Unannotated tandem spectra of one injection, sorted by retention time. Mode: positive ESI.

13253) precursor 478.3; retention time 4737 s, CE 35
moz 337.3 intensity 100
moz 460.3 intensity 4

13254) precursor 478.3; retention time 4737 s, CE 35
moz 337.4 intensity 34
moz 338.3 intensity 100
moz 461.3 intensity 6

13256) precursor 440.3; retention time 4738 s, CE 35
moz 299.3 intensity 68
moz 329.8 intensity 3
moz 342.1 intensity 4
moz 378.6 intensity 3
moz 379.7 intensity 7
moz 380.4 intensity 8
moz 394.3 intensity 3
moz 404.1 intensity 2
moz 419.6 intensity 2
moz 422.2 intensity 100
moz 423.2 intensity 2

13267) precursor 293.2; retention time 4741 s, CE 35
moz 139.0 intensity 2
moz 171.0 intensity 4
moz 211.1 intensity 2
moz 241.1 intensity 3
moz 249.3 intensity 2
moz 259.2 intensity 4
moz 277.1 intensity 100

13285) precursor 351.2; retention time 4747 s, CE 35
moz 173.0 intensity 7
moz 177.0 intensity 9
moz 179.1 intensity 16
moz 190.9 intensity 12
moz 195.0 intensity 36
moz 207.0 intensity 17
moz 210.9 intensity 58
moz 225.1 intensity 8
moz 229.1 intensity 12
moz 237.1 intensity 11
moz 239.1 intensity 11
moz 263.2 intensity 44
moz 277.2 intensity 19
moz 305.2 intensity 18
moz 315.3 intensity 11
moz 332.5 intensity 15
moz 333.2 intensity 100
moz 334.2 intensity 43

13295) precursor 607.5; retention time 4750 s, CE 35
moz 277.1 intensity 9
moz 295.3 intensity 5
moz 319.3 intensity 5
moz 336.4 intensity 2
moz 421.4 intensity 2
moz 455.3 intensity 2
moz 473.4 intensity 11
moz 483.3 intensity 3
moz 491.5 intensity 7
moz 570.6 intensity 3
moz 571.4 intensity 7
moz 588.8 intensity 14
moz 589.5 intensity 100

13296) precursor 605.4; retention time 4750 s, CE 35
moz 257.3 intensity 2
moz 275.1 intensity 6
moz 277.1 intensity 4
moz 291.1 intensity 2
moz 293.2 intensity 6
moz 295.2 intensity 2
moz 353.3 intensity 2
moz 369.4 intensity 2
moz 387.4 intensity 10
moz 415.2 intensity 2
moz 433.3 intensity 2
moz 483.3 intensity 6
moz 517.5 intensity 5
moz 559.4 intensity 2
moz 569.4 intensity 12
moz 586.8 intensity 3
moz 587.4 intensity 100
moz 588.4 intensity 3

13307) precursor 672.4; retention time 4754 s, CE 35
moz 255.8 intensity 11
moz 331.1 intensity 11
moz 344.1 intensity 18
moz 345.2 intensity 13
moz 345.9 intensity 19
moz 362.1 intensity 19
moz 363.2 intensity 27
moz 364.1 intensity 22
moz 365.3 intensity 14
moz 492.4 intensity 9
moz 517.4 intensity 9
moz 531.5 intensity 15
moz 532.3 intensity 85
moz 593.3 intensity 8
moz 626.8 intensity 8
moz 637.2 intensity 30
moz 654.3 intensity 100
moz 655.4 intensity 10

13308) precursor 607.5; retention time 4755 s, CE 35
moz 275.4 intensity 4
moz 277.3 intensity 14
moz 295.2 intensity 10
moz 305.1 intensity 3
moz 319.4 intensity 5
moz 365.1 intensity 3
moz 401.5 intensity 4
moz 411.4 intensity 4
moz 417.3 intensity 3
moz 473.5 intensity 9
moz 483.4 intensity 6
moz 491.3 intensity 15
moz 547.3 intensity 6
moz 561.6 intensity 4
moz 571.0 intensity 7
moz 571.7 intensity 3
moz 588.9 intensity 52
moz 589.5 intensity 100

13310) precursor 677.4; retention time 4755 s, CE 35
moz 346.4 intensity 3
moz 347.2 intensity 17
moz 348.0 intensity 2
moz 349.1 intensity 3
moz 364.3 intensity 15
moz 365.2 intensity 100
moz 366.1 intensity 8
moz 367.2 intensity 11
moz 515.3 intensity 61
moz 516.4 intensity 7
moz 537.1 intensity 4
moz 659.3 intensity 4

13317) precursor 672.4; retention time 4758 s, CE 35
moz 291.4 intensity 11
moz 331.2 intensity 41
moz 344.1 intensity 12
moz 346.4 intensity 23
moz 360.2 intensity 11
moz 362.3 intensity 24
moz 364.1 intensity 15
moz 365.2 intensity 10
moz 366.4 intensity 19
moz 392.1 intensity 10
moz 480.5 intensity 13
moz 514.2 intensity 10
moz 532.2 intensity 76
moz 626.7 intensity 13
moz 637.5 intensity 11
moz 653.4 intensity 20
moz 654.3 intensity 100
moz 655.2 intensity 23

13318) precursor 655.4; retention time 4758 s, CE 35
moz 236.1 intensity 19
moz 331.2 intensity 52
moz 349.1 intensity 53
moz 369.1 intensity 25
moz 376.9 intensity 18
moz 407.3 intensity 19
moz 437.7 intensity 20
moz 455.6 intensity 19
moz 499.3 intensity 22
moz 579.1 intensity 17
moz 595.4 intensity 27
moz 612.5 intensity 22
moz 619.3 intensity 17
moz 622.8 intensity 35
moz 627.4 intensity 19
moz 636.5 intensity 90
moz 637.6 intensity 100
moz 645.9 intensity 51

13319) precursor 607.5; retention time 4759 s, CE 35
moz 277.2 intensity 12
moz 295.2 intensity 4
moz 337.3 intensity 2
moz 411.3 intensity 3
moz 435.4 intensity 4
moz 437.5 intensity 2
moz 473.4 intensity 8
moz 489.2 intensity 2
moz 491.2 intensity 7
moz 491.8 intensity 3
moz 509.6 intensity 3
moz 545.4 intensity 3
moz 553.3 intensity 2
moz 561.6 intensity 4
moz 571.2 intensity 3
moz 584.1 intensity 3
moz 588.8 intensity 20
moz 589.5 intensity 100

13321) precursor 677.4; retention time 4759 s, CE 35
moz 255.0 intensity 2
moz 347.1 intensity 18
moz 349.2 intensity 3
moz 364.2 intensity 7
moz 365.1 intensity 100
moz 366.2 intensity 3
moz 367.1 intensity 7
moz 421.3 intensity 3
moz 515.3 intensity 89
moz 516.3 intensity 15
moz 536.9 intensity 4
moz 659.4 intensity 5

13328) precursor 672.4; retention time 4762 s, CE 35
moz 291.3 intensity 24
moz 331.1 intensity 56
moz 362.2 intensity 21
moz 364.4 intensity 18
moz 365.2 intensity 20
moz 371.5 intensity 21
moz 475.2 intensity 33
moz 483.2 intensity 20
moz 515.6 intensity 25
moz 532.1 intensity 73
moz 572.2 intensity 60
moz 626.3 intensity 21
moz 630.6 intensity 25
moz 637.1 intensity 33
moz 651.4 intensity 20
moz 654.0 intensity 100
moz 654.7 intensity 97
moz 655.4 intensity 30

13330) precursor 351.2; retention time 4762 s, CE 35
moz 135.1 intensity 7
moz 158.9 intensity 9
moz 179.1 intensity 17
moz 195.1 intensity 18
moz 211.0 intensity 35
moz 221.3 intensity 6
moz 232.2 intensity 6
moz 237.0 intensity 15
moz 241.1 intensity 10
moz 251.0 intensity 27
moz 255.2 intensity 6
moz 263.1 intensity 32
moz 267.1 intensity 15
moz 277.2 intensity 17
moz 291.1 intensity 9
moz 315.3 intensity 9
moz 333.3 intensity 100
moz 334.3 intensity 12

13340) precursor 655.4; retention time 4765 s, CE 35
moz 227.6 intensity 18
moz 271.1 intensity 20
moz 279.1 intensity 15
moz 285.4 intensity 21
moz 345.2 intensity 26
moz 347.3 intensity 35
moz 349.2 intensity 79
moz 351.5 intensity 22
moz 390.1 intensity 20
moz 475.4 intensity 23
moz 498.7 intensity 21
moz 581.5 intensity 32
moz 587.1 intensity 25
moz 611.2 intensity 19
moz 619.4 intensity 40
moz 627.6 intensity 41
moz 636.6 intensity 100
moz 637.5 intensity 91

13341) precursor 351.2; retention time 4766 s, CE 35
moz 135.0 intensity 9
moz 176.9 intensity 12
moz 179.2 intensity 16
moz 194.9 intensity 18
moz 207.2 intensity 7
moz 208.9 intensity 14
moz 211.0 intensity 27
moz 213.0 intensity 7
moz 237.1 intensity 12
moz 241.1 intensity 13
moz 251.0 intensity 36
moz 259.1 intensity 10
moz 263.1 intensity 63
moz 267.0 intensity 25
moz 277.2 intensity 51
moz 305.3 intensity 21
moz 322.4 intensity 7
moz 333.2 intensity 100

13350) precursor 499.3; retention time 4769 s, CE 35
moz 239.1 intensity 18
moz 250.8 intensity 30
moz 261.1 intensity 38
moz 293.3 intensity 100
moz 311.1 intensity 18
moz 314.3 intensity 22
moz 337.2 intensity 29
moz 345.4 intensity 23
moz 349.3 intensity 22
moz 359.1 intensity 21
moz 365.2 intensity 17
moz 385.3 intensity 28
moz 418.4 intensity 64
moz 425.5 intensity 31
moz 432.4 intensity 22
moz 439.4 intensity 22
moz 481.1 intensity 48
moz 490.5 intensity 31

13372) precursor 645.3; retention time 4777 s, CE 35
moz 275.3 intensity 10
moz 292.4 intensity 4
moz 328.8 intensity 2
moz 333.3 intensity 2
moz 407.2 intensity 2
moz 435.2 intensity 49
moz 453.3 intensity 100
moz 545.2 intensity 4
moz 609.2 intensity 7
moz 626.7 intensity 6
moz 627.5 intensity 20
moz 635.5 intensity 2

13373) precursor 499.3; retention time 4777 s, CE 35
moz 187.1 intensity 12
moz 255.2 intensity 15
moz 276.8 intensity 10
moz 293.3 intensity 100
moz 308.9 intensity 8
moz 311.3 intensity 12
moz 349.2 intensity 30
moz 376.5 intensity 10
moz 404.5 intensity 13
moz 411.1 intensity 12
moz 414.2 intensity 9
moz 418.2 intensity 16
moz 439.1 intensity 11
moz 440.2 intensity 27
moz 441.0 intensity 19
moz 462.2 intensity 12
moz 463.3 intensity 20
moz 481.4 intensity 89

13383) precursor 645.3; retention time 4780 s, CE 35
moz 275.2 intensity 3
moz 291.2 intensity 2
moz 292.2 intensity 6
moz 435.3 intensity 60
moz 453.2 intensity 100
moz 609.3 intensity 7
moz 626.6 intensity 4
moz 627.3 intensity 22

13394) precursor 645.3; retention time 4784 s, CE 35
moz 275.1 intensity 3
moz 291.3 intensity 2
moz 292.3 intensity 3
moz 435.2 intensity 73
moz 453.2 intensity 100
moz 550.9 intensity 2
moz 609.3 intensity 5
moz 627.1 intensity 24

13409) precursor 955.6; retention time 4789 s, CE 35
moz 306.0 intensity 3
moz 337.4 intensity 19
moz 378.8 intensity 4
moz 396.4 intensity 4
moz 460.3 intensity 9
moz 478.3 intensity 100
moz 537.1 intensity 3
moz 645.2 intensity 2
moz 685.7 intensity 3
moz 717.9 intensity 3
moz 727.7 intensity 4
moz 745.7 intensity 3
moz 763.0 intensity 6
moz 895.6 intensity 3
moz 910.7 intensity 8
moz 920.8 intensity 2
moz 937.1 intensity 11
moz 937.7 intensity 3

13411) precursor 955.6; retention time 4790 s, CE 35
moz 307.5 intensity 3
moz 338.4 intensity 8
moz 438.2 intensity 5
moz 460.2 intensity 5
moz 461.4 intensity 4
moz 478.2 intensity 100
moz 479.4 intensity 42
moz 564.4 intensity 6
moz 583.5 intensity 7
moz 619.3 intensity 6
moz 737.1 intensity 5
moz 746.4 intensity 4
moz 783.3 intensity 5
moz 827.9 intensity 3
moz 892.0 intensity 5
moz 922.1 intensity 3
moz 937.4 intensity 4
moz 938.5 intensity 23

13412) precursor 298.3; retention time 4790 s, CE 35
moz 135.9 intensity 3
moz 208.1 intensity 2
moz 244.2 intensity 4
moz 262.1 intensity 6
moz 268.4 intensity 2
moz 270.5 intensity 3
moz 280.2 intensity 100
moz 298.5 intensity 23

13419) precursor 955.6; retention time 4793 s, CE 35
moz 337.3 intensity 12
moz 460.4 intensity 11
moz 478.2 intensity 100
moz 745.0 intensity 3
moz 892.7 intensity 3
moz 909.3 intensity 2
moz 910.5 intensity 2
moz 911.5 intensity 3
moz 937.2 intensity 8

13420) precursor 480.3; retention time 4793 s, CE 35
moz 265.2 intensity 3
moz 337.3 intensity 14
moz 338.3 intensity 23
moz 339.3 intensity 56
moz 419.2 intensity 4
moz 460.1 intensity 4
moz 461.3 intensity 22
moz 462.2 intensity 100

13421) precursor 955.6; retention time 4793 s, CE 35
moz 337.5 intensity 11
moz 338.4 intensity 5
moz 460.4 intensity 15
moz 461.4 intensity 17
moz 478.1 intensity 100
moz 479.1 intensity 94
moz 508.3 intensity 6
moz 580.5 intensity 8
moz 664.6 intensity 6
moz 718.7 intensity 6
moz 728.5 intensity 6
moz 794.6 intensity 6
moz 891.8 intensity 8
moz 911.9 intensity 13
moz 937.1 intensity 6
moz 938.1 intensity 20
moz 939.0 intensity 10
moz 944.3 intensity 5

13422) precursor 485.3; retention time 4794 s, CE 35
moz 222.3 intensity 4
moz 236.6 intensity 5
moz 293.2 intensity 6
moz 313.1 intensity 10
moz 323.3 intensity 7
moz 397.2 intensity 5
moz 404.1 intensity 6
moz 421.3 intensity 9
moz 427.1 intensity 5
moz 439.3 intensity 10
moz 441.3 intensity 18
moz 444.0 intensity 9
moz 449.2 intensity 41
moz 453.2 intensity 16
moz 457.1 intensity 7
moz 466.5 intensity 39
moz 467.2 intensity 100
moz 468.4 intensity 13

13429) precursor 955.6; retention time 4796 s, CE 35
moz 337.4 intensity 8
moz 460.2 intensity 9
moz 478.3 intensity 100
moz 681.6 intensity 3
moz 745.4 intensity 4
moz 764.7 intensity 4
moz 930.8 intensity 6
moz 955.8 intensity 3

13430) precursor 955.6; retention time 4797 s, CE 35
moz 337.2 intensity 17
moz 460.3 intensity 10
moz 461.4 intensity 13
moz 478.3 intensity 100
moz 479.3 intensity 60
moz 516.3 intensity 4
moz 545.6 intensity 4
moz 578.3 intensity 3
moz 670.4 intensity 4
moz 745.4 intensity 8
moz 764.3 intensity 3
moz 895.0 intensity 12
moz 911.6 intensity 12
moz 920.3 intensity 9
moz 922.0 intensity 5
moz 924.8 intensity 3
moz 937.7 intensity 6
moz 938.6 intensity 11

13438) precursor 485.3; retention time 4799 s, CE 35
moz 176.9 intensity 6
moz 268.3 intensity 5
moz 295.2 intensity 8
moz 296.3 intensity 6
moz 313.3 intensity 21
moz 321.2 intensity 7
moz 359.3 intensity 6
moz 384.9 intensity 5
moz 387.2 intensity 5
moz 395.1 intensity 11
moz 397.6 intensity 11
moz 436.0 intensity 6
moz 439.4 intensity 9
moz 449.3 intensity 34
moz 453.3 intensity 8
moz 466.1 intensity 14
moz 467.1 intensity 100
moz 468.0 intensity 8

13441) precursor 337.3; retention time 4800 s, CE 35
moz 106.9 intensity 16
moz 108.9 intensity 14
moz 119.0 intensity 16
moz 120.9 intensity 34
moz 130.9 intensity 14
moz 133.0 intensity 13
moz 135.0 intensity 27
moz 137.0 intensity 16
moz 147.0 intensity 21
moz 149.0 intensity 16
moz 161.1 intensity 13
moz 163.0 intensity 19
moz 175.1 intensity 21
moz 177.1 intensity 16
moz 189.1 intensity 12
moz 263.2 intensity 24
moz 277.2 intensity 11
moz 319.3 intensity 100

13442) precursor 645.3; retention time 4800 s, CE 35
moz 293.2 intensity 24
moz 334.3 intensity 5
moz 375.1 intensity 9
moz 390.3 intensity 5
moz 427.2 intensity 5
moz 435.2 intensity 28
moz 436.3 intensity 74
moz 453.3 intensity 59
moz 454.3 intensity 100
moz 517.3 intensity 5
moz 525.3 intensity 6
moz 546.5 intensity 6
moz 601.5 intensity 5
moz 610.2 intensity 13
moz 616.9 intensity 6
moz 627.6 intensity 7
moz 628.3 intensity 68
moz 629.3 intensity 6

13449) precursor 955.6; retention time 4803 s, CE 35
moz 331.9 intensity 3
moz 337.5 intensity 22
moz 460.3 intensity 17
moz 473.4 intensity 3
moz 478.2 intensity 100
moz 537.5 intensity 5
moz 589.3 intensity 3
moz 631.5 intensity 3
moz 764.5 intensity 5
moz 788.0 intensity 4
moz 825.4 intensity 3
moz 827.7 intensity 4
moz 837.6 intensity 3
moz 873.7 intensity 4
moz 901.3 intensity 4
moz 911.5 intensity 6
moz 937.2 intensity 3
moz 937.9 intensity 4

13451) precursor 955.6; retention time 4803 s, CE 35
moz 306.4 intensity 3
moz 337.4 intensity 8
moz 338.4 intensity 4
moz 419.3 intensity 4
moz 433.6 intensity 4
moz 461.2 intensity 19
moz 478.2 intensity 73
moz 479.3 intensity 100
moz 644.6 intensity 4
moz 646.9 intensity 10
moz 661.3 intensity 9
moz 794.2 intensity 9
moz 828.6 intensity 2
moz 877.5 intensity 10
moz 894.4 intensity 4
moz 902.4 intensity 4
moz 911.5 intensity 4
moz 938.5 intensity 25

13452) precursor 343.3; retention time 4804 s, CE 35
moz 307.2 intensity 3
moz 325.2 intensity 100

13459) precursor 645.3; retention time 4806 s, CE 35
moz 275.4 intensity 9
moz 292.2 intensity 4
moz 309.4 intensity 2
moz 435.2 intensity 63
moz 453.2 intensity 100
moz 609.3 intensity 9
moz 626.7 intensity 8
moz 627.4 intensity 24

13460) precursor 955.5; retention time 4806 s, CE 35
moz 378.2 intensity 19
moz 453.6 intensity 26
moz 460.3 intensity 29
moz 478.3 intensity 100
moz 492.4 intensity 31
moz 589.4 intensity 23
moz 643.4 intensity 19
moz 685.5 intensity 20
moz 723.4 intensity 26
moz 725.0 intensity 19
moz 726.6 intensity 25
moz 779.5 intensity 23
moz 806.6 intensity 18
moz 809.0 intensity 19
moz 883.2 intensity 31
moz 911.1 intensity 65
moz 936.5 intensity 24
moz 937.5 intensity 58

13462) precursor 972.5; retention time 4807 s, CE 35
moz 398.6 intensity 26
moz 583.3 intensity 21
moz 611.4 intensity 36
moz 679.1 intensity 27
moz 780.5 intensity 24
moz 809.7 intensity 100
moz 843.4 intensity 37
moz 852.4 intensity 14
moz 862.7 intensity 31
moz 911.9 intensity 35
moz 936.2 intensity 31
moz 955.6 intensity 80

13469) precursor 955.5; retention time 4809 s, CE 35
moz 368.0 intensity 30
moz 413.2 intensity 44
moz 460.2 intensity 21
moz 478.2 intensity 82
moz 567.6 intensity 40
moz 598.3 intensity 22
moz 645.4 intensity 26
moz 646.8 intensity 43
moz 663.3 intensity 22
moz 727.3 intensity 54
moz 745.3 intensity 40
moz 763.5 intensity 22
moz 807.6 intensity 29
moz 901.5 intensity 27
moz 909.4 intensity 24
moz 910.4 intensity 56
moz 936.9 intensity 100
moz 937.6 intensity 54

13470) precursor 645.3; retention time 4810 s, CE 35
moz 224.9 intensity 3
moz 275.4 intensity 6
moz 291.3 intensity 3
moz 292.2 intensity 3
moz 335.2 intensity 3
moz 417.3 intensity 2
moz 435.2 intensity 60
moz 435.8 intensity 3
moz 453.2 intensity 100
moz 471.3 intensity 5
moz 609.0 intensity 6
moz 609.7 intensity 6
moz 627.2 intensity 25

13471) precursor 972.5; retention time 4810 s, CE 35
moz 357.3 intensity 48
moz 436.1 intensity 65
moz 722.2 intensity 24
moz 791.4 intensity 43
moz 809.2 intensity 24
moz 835.8 intensity 28
moz 880.1 intensity 45
moz 900.7 intensity 36
moz 927.1 intensity 53
moz 941.6 intensity 93
moz 944.6 intensity 53
moz 953.4 intensity 45
moz 954.4 intensity 100

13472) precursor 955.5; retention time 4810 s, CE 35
moz 289.4 intensity 37
moz 414.5 intensity 79
moz 415.3 intensity 52
moz 478.2 intensity 59
moz 533.7 intensity 36
moz 578.6 intensity 40
moz 670.1 intensity 31
moz 723.4 intensity 58
moz 741.5 intensity 51
moz 745.5 intensity 45
moz 813.8 intensity 90
moz 895.7 intensity 45
moz 896.4 intensity 88
moz 911.1 intensity 40
moz 912.2 intensity 76
moz 923.2 intensity 100
moz 924.4 intensity 52
moz 938.5 intensity 57

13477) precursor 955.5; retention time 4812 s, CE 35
moz 415.5 intensity 28
moz 454.5 intensity 26
moz 478.5 intensity 78
moz 495.0 intensity 45
moz 553.6 intensity 25
moz 625.0 intensity 26
moz 647.2 intensity 29
moz 669.7 intensity 28
moz 676.1 intensity 24
moz 681.3 intensity 44
moz 721.4 intensity 35
moz 727.3 intensity 42
moz 763.4 intensity 53
moz 840.7 intensity 25
moz 860.3 intensity 52
moz 863.7 intensity 40
moz 911.5 intensity 50
moz 937.3 intensity 100

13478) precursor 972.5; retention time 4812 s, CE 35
moz 386.4 intensity 71
moz 428.5 intensity 59
moz 533.1 intensity 64
moz 574.5 intensity 59
moz 634.4 intensity 68
moz 667.1 intensity 44
moz 737.9 intensity 42
moz 780.0 intensity 35
moz 812.4 intensity 34
moz 818.6 intensity 71
moz 833.5 intensity 41
moz 856.5 intensity 48
moz 907.1 intensity 100
moz 910.4 intensity 35
moz 912.3 intensity 39
moz 926.4 intensity 85
moz 940.7 intensity 50
moz 954.4 intensity 68

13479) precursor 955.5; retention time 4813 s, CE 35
moz 414.3 intensity 27
moz 478.3 intensity 24
moz 575.2 intensity 38
moz 577.2 intensity 26
moz 610.5 intensity 63
moz 635.4 intensity 23
moz 663.6 intensity 100
moz 722.5 intensity 23
moz 746.3 intensity 41
moz 793.9 intensity 30
moz 911.1 intensity 38
moz 912.5 intensity 47
moz 914.8 intensity 56
moz 920.6 intensity 84
moz 937.5 intensity 35
moz 938.5 intensity 52
moz 944.0 intensity 34
moz 945.4 intensity 36

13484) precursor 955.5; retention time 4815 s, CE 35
moz 318.4 intensity 72
moz 414.6 intensity 34
moz 415.6 intensity 31
moz 607.6 intensity 60
moz 610.7 intensity 61
moz 625.2 intensity 33
moz 627.2 intensity 36
moz 675.4 intensity 37
moz 681.5 intensity 49
moz 722.4 intensity 49
moz 758.1 intensity 38
moz 763.6 intensity 82
moz 764.4 intensity 52
moz 767.3 intensity 39
moz 807.3 intensity 49
moz 919.3 intensity 79
moz 937.1 intensity 100
moz 937.7 intensity 52

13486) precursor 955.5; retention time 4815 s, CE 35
moz 414.8 intensity 40
moz 439.4 intensity 26
moz 640.7 intensity 30
moz 719.4 intensity 32
moz 723.1 intensity 32
moz 736.1 intensity 28
moz 745.9 intensity 21
moz 764.6 intensity 15
moz 815.8 intensity 27
moz 828.6 intensity 35
moz 895.4 intensity 19
moz 901.5 intensity 43
moz 909.8 intensity 49
moz 911.1 intensity 61
moz 912.5 intensity 100
moz 920.4 intensity 42
moz 938.4 intensity 77
moz 939.3 intensity 20

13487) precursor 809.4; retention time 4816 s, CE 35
moz 271.3 intensity 19
moz 310.7 intensity 11
moz 378.4 intensity 12
moz 395.4 intensity 35
moz 396.3 intensity 52
moz 397.4 intensity 53
moz 413.4 intensity 35
moz 414.4 intensity 31
moz 415.4 intensity 38
moz 558.4 intensity 11
moz 559.5 intensity 9
moz 575.5 intensity 53
moz 576.4 intensity 100
moz 577.4 intensity 63
moz 629.3 intensity 26
moz 773.2 intensity 10
moz 790.4 intensity 70
moz 791.4 intensity 64

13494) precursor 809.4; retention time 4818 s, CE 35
moz 251.1 intensity 19
moz 271.2 intensity 11
moz 311.3 intensity 11
moz 377.3 intensity 21
moz 395.3 intensity 34
moz 396.2 intensity 27
moz 397.4 intensity 64
moz 413.3 intensity 12
moz 414.5 intensity 29
moz 415.3 intensity 55
moz 499.2 intensity 15
moz 557.6 intensity 15
moz 575.4 intensity 38
moz 576.4 intensity 100
moz 577.4 intensity 93
moz 764.3 intensity 11
moz 790.3 intensity 54
moz 791.4 intensity 69

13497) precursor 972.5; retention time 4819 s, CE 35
moz 385.2 intensity 26
moz 487.6 intensity 65
moz 557.2 intensity 24
moz 616.7 intensity 57
moz 625.1 intensity 92
moz 667.4 intensity 37
moz 681.1 intensity 48
moz 687.8 intensity 59
moz 719.7 intensity 51
moz 745.2 intensity 90
moz 780.7 intensity 28
moz 859.3 intensity 35
moz 868.0 intensity 95
moz 881.3 intensity 100
moz 931.3 intensity 30
moz 941.2 intensity 80
moz 955.4 intensity 18
moz 956.3 intensity 73

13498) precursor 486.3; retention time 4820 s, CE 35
moz 160.9 intensity 12
moz 238.4 intensity 15
moz 309.3 intensity 10
moz 316.3 intensity 14
moz 340.6 intensity 16
moz 351.3 intensity 12
moz 374.2 intensity 12
moz 405.5 intensity 11
moz 415.3 intensity 27
moz 440.2 intensity 23
moz 441.2 intensity 11
moz 450.0 intensity 13
moz 454.1 intensity 20
moz 466.1 intensity 15
moz 467.7 intensity 28
moz 468.6 intensity 100
moz 469.4 intensity 11
moz 472.0 intensity 15

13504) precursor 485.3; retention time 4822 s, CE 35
moz 160.0 intensity 10
moz 177.2 intensity 11
moz 192.6 intensity 10
moz 279.0 intensity 15
moz 291.4 intensity 9
moz 293.3 intensity 16
moz 318.2 intensity 13
moz 321.3 intensity 11
moz 363.3 intensity 13
moz 373.3 intensity 17
moz 417.2 intensity 9
moz 430.2 intensity 11
moz 437.4 intensity 13
moz 444.8 intensity 13
moz 461.6 intensity 29
moz 468.2 intensity 100
moz 471.2 intensity 13
moz 485.6 intensity 23

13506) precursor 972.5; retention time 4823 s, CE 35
moz 351.2 intensity 20
moz 359.7 intensity 100
moz 501.2 intensity 24
moz 534.4 intensity 69
moz 541.2 intensity 24
moz 557.2 intensity 18
moz 632.6 intensity 29
moz 709.8 intensity 73
moz 773.6 intensity 45
moz 812.4 intensity 24
moz 873.4 intensity 45
moz 881.4 intensity 99
moz 911.2 intensity 60
moz 915.5 intensity 45

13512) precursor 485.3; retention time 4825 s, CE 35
moz 171.4 intensity 8
moz 215.2 intensity 10
moz 217.2 intensity 15
moz 255.3 intensity 30
moz 313.4 intensity 20
moz 314.1 intensity 20
moz 327.3 intensity 12
moz 345.4 intensity 12
moz 353.4 intensity 8
moz 355.4 intensity 8
moz 397.4 intensity 14
moz 425.0 intensity 17
moz 440.0 intensity 10
moz 449.4 intensity 38
moz 461.7 intensity 20
moz 466.5 intensity 20
moz 467.2 intensity 100
moz 477.4 intensity 14

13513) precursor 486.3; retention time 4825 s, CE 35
moz 172.9 intensity 13
moz 235.4 intensity 14
moz 288.8 intensity 15
moz 305.1 intensity 31
moz 311.1 intensity 34
moz 341.4 intensity 14
moz 360.4 intensity 13
moz 370.6 intensity 15
moz 403.2 intensity 13
moz 437.3 intensity 15
moz 440.3 intensity 22
moz 444.6 intensity 16
moz 449.5 intensity 36
moz 450.3 intensity 25
moz 454.7 intensity 16
moz 468.2 intensity 100
moz 469.0 intensity 25
moz 477.9 intensity 29

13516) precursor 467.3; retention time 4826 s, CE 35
moz 295.3 intensity 7
moz 313.2 intensity 8
moz 321.1 intensity 6
moz 324.2 intensity 4
moz 327.1 intensity 8
moz 346.8 intensity 8
moz 353.3 intensity 5
moz 381.2 intensity 4
moz 391.8 intensity 5
moz 407.2 intensity 6
moz 410.0 intensity 7
moz 421.3 intensity 9
moz 423.1 intensity 7
moz 431.3 intensity 13
moz 435.4 intensity 5
moz 439.6 intensity 5
moz 449.3 intensity 100
moz 450.1 intensity 5

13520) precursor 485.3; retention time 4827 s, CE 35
moz 188.2 intensity 10
moz 213.1 intensity 11
moz 217.0 intensity 23
moz 239.2 intensity 11
moz 269.5 intensity 12
moz 307.5 intensity 10
moz 348.8 intensity 12
moz 350.6 intensity 31
moz 371.0 intensity 11
moz 416.5 intensity 27
moz 417.3 intensity 13
moz 425.5 intensity 10
moz 431.5 intensity 10
moz 443.5 intensity 14
moz 449.4 intensity 57
moz 467.2 intensity 100
moz 468.2 intensity 31
moz 485.5 intensity 22

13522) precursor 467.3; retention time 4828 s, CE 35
moz 148.9 intensity 7
moz 205.8 intensity 10
moz 265.3 intensity 7
moz 308.0 intensity 9
moz 311.3 intensity 8
moz 321.1 intensity 8
moz 326.8 intensity 11
moz 346.4 intensity 6
moz 355.2 intensity 8
moz 365.2 intensity 6
moz 405.5 intensity 15
moz 407.2 intensity 6
moz 409.2 intensity 9
moz 421.3 intensity 33
moz 424.4 intensity 8
moz 448.4 intensity 7
moz 449.2 intensity 100
moz 450.4 intensity 16

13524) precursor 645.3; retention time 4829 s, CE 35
moz 226.2 intensity 3
moz 273.2 intensity 4
moz 275.2 intensity 3
moz 285.2 intensity 3
moz 372.1 intensity 3
moz 399.1 intensity 3
moz 435.2 intensity 65
moz 451.2 intensity 3
moz 453.3 intensity 100
moz 469.4 intensity 3
moz 489.4 intensity 3
moz 566.3 intensity 4
moz 585.3 intensity 4
moz 599.5 intensity 4
moz 609.4 intensity 5
moz 626.5 intensity 11
moz 627.3 intensity 39
moz 636.1 intensity 3

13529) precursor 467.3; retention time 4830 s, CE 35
moz 181.0 intensity 5
moz 193.1 intensity 5
moz 223.5 intensity 6
moz 245.2 intensity 6
moz 295.1 intensity 6
moz 313.2 intensity 17
moz 324.0 intensity 9
moz 334.4 intensity 5
moz 351.3 intensity 7
moz 378.4 intensity 5
moz 385.0 intensity 6
moz 407.4 intensity 8
moz 423.4 intensity 6
moz 425.3 intensity 7
moz 431.1 intensity 5
moz 435.5 intensity 18
moz 449.2 intensity 100
moz 458.5 intensity 9

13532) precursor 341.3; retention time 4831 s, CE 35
moz 307.3 intensity 5
moz 325.2 intensity 100

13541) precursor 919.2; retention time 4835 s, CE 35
moz 303.1 intensity 68
moz 465.2 intensity 25
moz 756.5 intensity 10
moz 757.2 intensity 100

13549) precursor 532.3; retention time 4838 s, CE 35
moz 196.2 intensity 16
moz 261.2 intensity 31
moz 293.2 intensity 42
moz 367.2 intensity 21
moz 413.6 intensity 19
moz 434.6 intensity 17
moz 465.5 intensity 50
moz 469.0 intensity 19
moz 486.4 intensity 27
moz 487.2 intensity 34
moz 496.2 intensity 20
moz 496.9 intensity 18
moz 497.6 intensity 19
moz 504.3 intensity 50
moz 513.7 intensity 75
moz 514.4 intensity 100
moz 515.0 intensity 19
moz 523.4 intensity 20

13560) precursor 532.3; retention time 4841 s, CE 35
moz 282.3 intensity 30
moz 304.5 intensity 14
moz 332.3 intensity 21
moz 353.1 intensity 73
moz 360.0 intensity 16
moz 382.2 intensity 22
moz 398.3 intensity 15
moz 411.8 intensity 25
moz 417.5 intensity 14
moz 429.2 intensity 15
moz 431.1 intensity 20
moz 448.3 intensity 15
moz 476.2 intensity 22
moz 487.2 intensity 24
moz 497.3 intensity 93
moz 514.4 intensity 100
moz 515.2 intensity 53
moz 522.8 intensity 13

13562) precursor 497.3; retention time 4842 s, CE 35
moz 159.1 intensity 6
moz 173.1 intensity 7
moz 243.3 intensity 11
moz 259.3 intensity 6
moz 261.2 intensity 21
moz 297.3 intensity 6
moz 303.3 intensity 8
moz 317.2 intensity 8
moz 327.2 intensity 8
moz 335.3 intensity 100
moz 351.2 intensity 19
moz 369.3 intensity 19
moz 377.3 intensity 10
moz 387.3 intensity 9
moz 405.3 intensity 6
moz 443.4 intensity 33
moz 461.3 intensity 27
moz 479.2 intensity 41

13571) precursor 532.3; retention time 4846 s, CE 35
moz 264.2 intensity 17
moz 279.2 intensity 13
moz 282.3 intensity 39
moz 293.2 intensity 24
moz 296.5 intensity 10
moz 332.7 intensity 16
moz 345.3 intensity 17
moz 353.4 intensity 19
moz 391.6 intensity 13
moz 413.6 intensity 10
moz 422.2 intensity 11
moz 432.3 intensity 17
moz 450.5 intensity 12
moz 453.2 intensity 16
moz 497.3 intensity 35
moz 509.1 intensity 17
moz 514.4 intensity 100
moz 515.5 intensity 23

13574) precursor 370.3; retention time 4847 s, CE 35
moz 154.1 intensity 5
moz 196.1 intensity 5
moz 222.1 intensity 5
moz 241.3 intensity 5
moz 258.1 intensity 7
moz 259.2 intensity 57
moz 276.3 intensity 34
moz 277.2 intensity 100
moz 282.2 intensity 58
moz 292.2 intensity 5
moz 293.3 intensity 9
moz 294.3 intensity 61
moz 300.3 intensity 13
moz 310.3 intensity 5
moz 318.2 intensity 33
moz 328.2 intensity 7
moz 336.2 intensity 56
moz 352.3 intensity 8

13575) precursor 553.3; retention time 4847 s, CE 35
moz 227.1 intensity 10
moz 295.3 intensity 7
moz 317.3 intensity 10
moz 325.4 intensity 22
moz 342.0 intensity 8
moz 364.3 intensity 10
moz 372.6 intensity 9
moz 465.3 intensity 26
moz 467.2 intensity 8
moz 479.1 intensity 10
moz 491.7 intensity 8
moz 498.8 intensity 11
moz 507.3 intensity 25
moz 520.6 intensity 8
moz 534.3 intensity 66
moz 535.4 intensity 100
moz 536.4 intensity 8
moz 537.4 intensity 17

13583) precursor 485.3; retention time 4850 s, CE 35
moz 155.1 intensity 15
moz 273.7 intensity 9
moz 275.0 intensity 9
moz 290.8 intensity 14
moz 295.3 intensity 11
moz 309.0 intensity 10
moz 317.4 intensity 11
moz 345.2 intensity 16
moz 347.0 intensity 9
moz 371.3 intensity 10
moz 372.8 intensity 26
moz 427.3 intensity 9
moz 436.3 intensity 27
moz 440.5 intensity 9
moz 449.3 intensity 15
moz 453.5 intensity 13
moz 467.2 intensity 100
moz 468.0 intensity 28

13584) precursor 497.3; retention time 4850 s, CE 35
moz 159.1 intensity 6
moz 173.0 intensity 8
moz 243.2 intensity 11
moz 261.2 intensity 19
moz 303.3 intensity 7
moz 315.3 intensity 8
moz 317.4 intensity 8
moz 327.3 intensity 7
moz 335.2 intensity 100
moz 341.4 intensity 8
moz 345.3 intensity 6
moz 351.2 intensity 21
moz 369.3 intensity 16
moz 387.3 intensity 8
moz 425.3 intensity 7
moz 443.3 intensity 30
moz 461.4 intensity 22
moz 479.3 intensity 41

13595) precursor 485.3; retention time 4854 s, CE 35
moz 187.0 intensity 9
moz 223.3 intensity 8
moz 303.2 intensity 8
moz 315.3 intensity 8
moz 328.5 intensity 8
moz 329.3 intensity 8
moz 343.4 intensity 10
moz 347.3 intensity 14
moz 359.5 intensity 7
moz 389.6 intensity 11
moz 395.1 intensity 7
moz 423.2 intensity 9
moz 427.3 intensity 8
moz 449.2 intensity 19
moz 457.5 intensity 27
moz 466.1 intensity 9
moz 467.2 intensity 100
moz 468.0 intensity 23

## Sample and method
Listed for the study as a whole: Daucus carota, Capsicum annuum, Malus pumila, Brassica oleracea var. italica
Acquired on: LTQ-FT (Thermo Fisher Scientific)
Sample: tissue: fruit; isolate: KDRI2022_SE62_KP006; organism: Solanum melongena
Data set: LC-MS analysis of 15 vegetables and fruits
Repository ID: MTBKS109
